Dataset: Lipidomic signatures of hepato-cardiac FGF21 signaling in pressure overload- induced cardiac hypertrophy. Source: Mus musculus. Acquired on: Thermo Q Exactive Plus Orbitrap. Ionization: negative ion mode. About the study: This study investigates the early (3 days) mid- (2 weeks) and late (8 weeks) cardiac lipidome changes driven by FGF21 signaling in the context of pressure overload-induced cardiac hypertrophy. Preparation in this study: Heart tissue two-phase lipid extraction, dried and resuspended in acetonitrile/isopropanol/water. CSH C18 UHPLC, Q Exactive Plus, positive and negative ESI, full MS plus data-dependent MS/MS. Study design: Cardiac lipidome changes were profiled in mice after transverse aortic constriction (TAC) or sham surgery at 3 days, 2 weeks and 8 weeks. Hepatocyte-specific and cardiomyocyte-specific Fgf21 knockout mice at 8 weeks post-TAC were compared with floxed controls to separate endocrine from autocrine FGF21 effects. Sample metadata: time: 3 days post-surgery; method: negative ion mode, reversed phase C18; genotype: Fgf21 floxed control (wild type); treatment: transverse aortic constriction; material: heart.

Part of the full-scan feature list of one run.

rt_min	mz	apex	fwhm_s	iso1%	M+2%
13.04	297.1629	9.7e4	16	-	-
13.04	230.9881	9.1e4	15	-	-
13.06	698.5506	2.1e5	7	49	-
13.06	427.0215	7.5e4	90	-	-
13.06	193.0862	7.0e4	177	-	-
13.07	473.2830	1.9e5	29	-	-
13.07	245.0042	8.5e4	9	-	-
13.07	385.0114	7.1e4	39	-	-
13.07	296.9973	6.4e4	48	-	-
13.09	405.0173	1.3e5	200	-	-
13.09	154.9914	8.3e4	321	-	-
13.09	896.6401	7.8e4	4	-	-
13.10	653.5484	3.0e5	4	30	-
13.10	1355.8429	2.7e5	3	66	-
13.10	852.6584	2.6e5	4	60	-
13.10	920.6404	1.6e5	5	64	-
13.10	943.5011	1.5e5	4	60	-
13.10	766.5404	1.3e5	25	-	-
13.10	842.5927	1.2e5	14	-	-
13.10	348.9936	6.4e4	74	-	-
13.11	834.6358	2.1e5	7	52	-
13.11	704.5458	2.1e5	3	-	-
13.11	757.6141	2.0e5	3	54	-
13.11	757.6268	1.8e5	7	-	-
13.11	834.5306	1.1e5	31	-	-
13.13	931.6233	2.9e5	7	65	-
13.13	966.5752	2.7e5	7	59	29
13.13	965.5761	1.8e5	7	-	-
13.13	807.6170	1.7e5	7	48	-
13.13	826.6424	1.3e5	4	-	-
13.13	413.0259	8.3e4	41	-	-
13.13	866.5930	8.1e4	16	-	-
13.13	431.0165	7.1e4	57	-	-
13.14	677.5459	1.3e5	6	-	-
13.14	300.9921	9.7e4	250	-	-
13.14	284.9972	8.6e4	168	-	-
13.14	843.5964	6.9e4	12	-	-
13.16	790.5406	3.2e5	30	54	-
13.16	754.5769	2.9e5	5	43	-
13.16	626.5484	2.6e5	7	36	-
13.16	612.5577	2.6e5	4	-	-
13.16	790.5980	2.5e5	7	40	-
13.16	919.5013	1.1e5	12	-	-
13.16	601.0307	8.4e4	119	-	-
13.16	870.4969	7.8e4	14	-	-
13.16	331.0031	7.7e4	105	-	-
13.17	878.5932	3.0e5	29	55	-
13.17	774.5455	2.2e5	19	-	-
13.17	850.5615	2.0e5	24	52	-
13.17	854.5925	9.1e4	26	57	-
13.17	467.0340	7.4e4	193	-	-
13.17	190.9928	7.4e4	88	-	-
13.17	736.5664	7.1e4	3	-	-
13.19	918.6610	3.1e5	6	58	22
13.19	245.0041	6.6e4	6	-	-
13.20	846.6036	1.5e5	4	-	-
13.20	868.6444	1.0e5	7	-	-
13.20	746.5140	7.5e4	28	-	-
13.21	681.5256	2.5e5	3	49	-
13.21	869.6766	2.0e5	5	53	-
13.21	766.5771	1.3e5	3	-	-
13.22	908.6403	1.5e5	6	54	-
13.22	634.5620	6.9e4	21	-	-
13.22	563.0164	6.6e4	53	-	-
13.22	381.0202	6.3e4	27	-	-
13.24	878.5014	2.6e5	4	41	-
13.24	900.5085	1.4e5	3	-	-
13.24	929.5196	1.1e5	3	-	-
13.24	783.6308	1.1e5	8	-	-
13.24	927.5058	8.4e4	5	-	-
13.24	421.0123	8.4e4	187	-	-
13.24	367.0042	8.1e4	22	-	-
13.24	463.0228	8.0e4	36	-	-
13.24	335.0142	7.9e4	75	-	-
13.24	591.0477	6.6e4	22	-	-
13.25	870.5638	2.4e5	6	65	-
13.25	808.5855	1.9e5	4	61	-
13.25	775.5488	1.2e5	27	-	-
13.25	747.5184	8.1e4	16	-	-
13.25	545.0257	8.1e4	74	-	-
13.25	459.3276	7.2e4	32	-	-
13.25	571.0414	6.8e4	20	-	-
13.25	527.0351	6.7e4	56	-	-
13.26	884.6405	3.1e5	24	58	-
13.26	481.3326	2.0e5	12	32	-
13.26	212.9973	1.4e5	13	-	-
13.26	559.0411	8.5e4	49	-	-
13.26	992.5904	8.4e4	7	-	-
13.26	208.9836	7.8e4	77	-	-
13.26	598.5171	7.6e4	21	-	-
13.26	833.6319	7.6e4	5	-	-
13.26	641.0448	7.1e4	13	-	-
13.26	941.4765	6.6e4	6	-	-
13.26	161.8929	6.4e4	68	-	-
13.28	832.5874	2.6e5	3	68	-
13.28	614.5293	1.3e5	3	-	-
13.28	1179.7827	1.1e5	3	-	-
13.28	262.9953	1.0e5	170	-	-
13.28	868.6082	9.9e4	12	49	-
13.28	957.6375	9.8e4	7	69	-
